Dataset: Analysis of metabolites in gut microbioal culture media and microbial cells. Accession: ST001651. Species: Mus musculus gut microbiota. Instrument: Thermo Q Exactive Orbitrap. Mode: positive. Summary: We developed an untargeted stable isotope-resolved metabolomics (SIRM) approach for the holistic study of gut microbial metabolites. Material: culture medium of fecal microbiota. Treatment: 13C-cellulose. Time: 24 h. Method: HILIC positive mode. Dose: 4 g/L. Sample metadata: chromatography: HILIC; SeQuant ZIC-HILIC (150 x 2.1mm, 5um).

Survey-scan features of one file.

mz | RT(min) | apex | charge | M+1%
188.1392 | 14.51 | 6.9e5 | 1 | 17
259.1140 | 14.54 | 3.3e6 | 1 | 7
72.0837 | 14.54 | 4.8e5 | - | -
401.1183 | 14.56 | 1.0e6 | 1 | 24
303.0640 | 14.56 | 8.9e5 | - | -
104.0709 | 14.56 | 8.3e5 | - | -
89.1078 | 14.58 | 5.3e6 | - | -
149.0049 | 14.58 | 3.3e6 | - | -
279.9755 | 14.58 | 1.2e6 | - | -
203.0516 | 14.58 | 5.6e5 | - | -
334.0222 | 14.58 | 5.5e5 | - | -
237.0392 | 14.58 | 5.0e5 | - | -
188.0010 | 14.61 | 5.7e5 | - | -
584.9275 | 14.61 | 5.1e5 | 1 | 17
231.0829 | 14.63 | 8.8e5 | - | -
317.0796 | 14.63 | 5.0e5 | 1 | 10
261.1296 | 14.66 | 8.6e5 | - | -
215.6546 | 14.66 | 8.2e5 | - | -
205.0674 | 14.68 | 2.0e6 | 1 | 5
313.9816 | 14.68 | 7.8e5 | - | -
552.9556 | 14.73 | 8.5e5 | 1 | 18
144.0807 | 14.78 | 7.6e5 | - | -
138.0913 | 14.80 | 2.2e6 | - | -
189.1596 | 14.82 | 1.7e6 | 1 | 13
86.0970 | 14.85 | 1.3e6 | - | -
209.1283 | 14.85 | 5.5e5 | 1 | 12
249.1574 | 14.87 | 1.1e6 | 2 | 27
118.1228 | 14.87 | 8.0e5 | - | -
102.1281 | 14.97 | 2.8e6 | - | -
113.1076 | 14.97 | 9.7e5 | - | -
243.1336 | 14.97 | 9.6e5 | 1 | 10
111.0919 | 14.97 | 5.5e5 | - | -
115.0868 | 14.99 | 5.9e5 | - | -
133.0972 | 15.01 | 2.6e6 | 1 | 6
116.0708 | 15.01 | 2.5e6 | - | -
70.0659 | 15.01 | 5.3e5 | - | -
300.1946 | 15.04 | 1.2e6 | - | -
520.9835 | 15.06 | 9.3e5 | 1 | 16
133.1246 | 15.11 | 2.2e6 | - | -
114.0916 | 15.11 | 1.8e6 | - | -
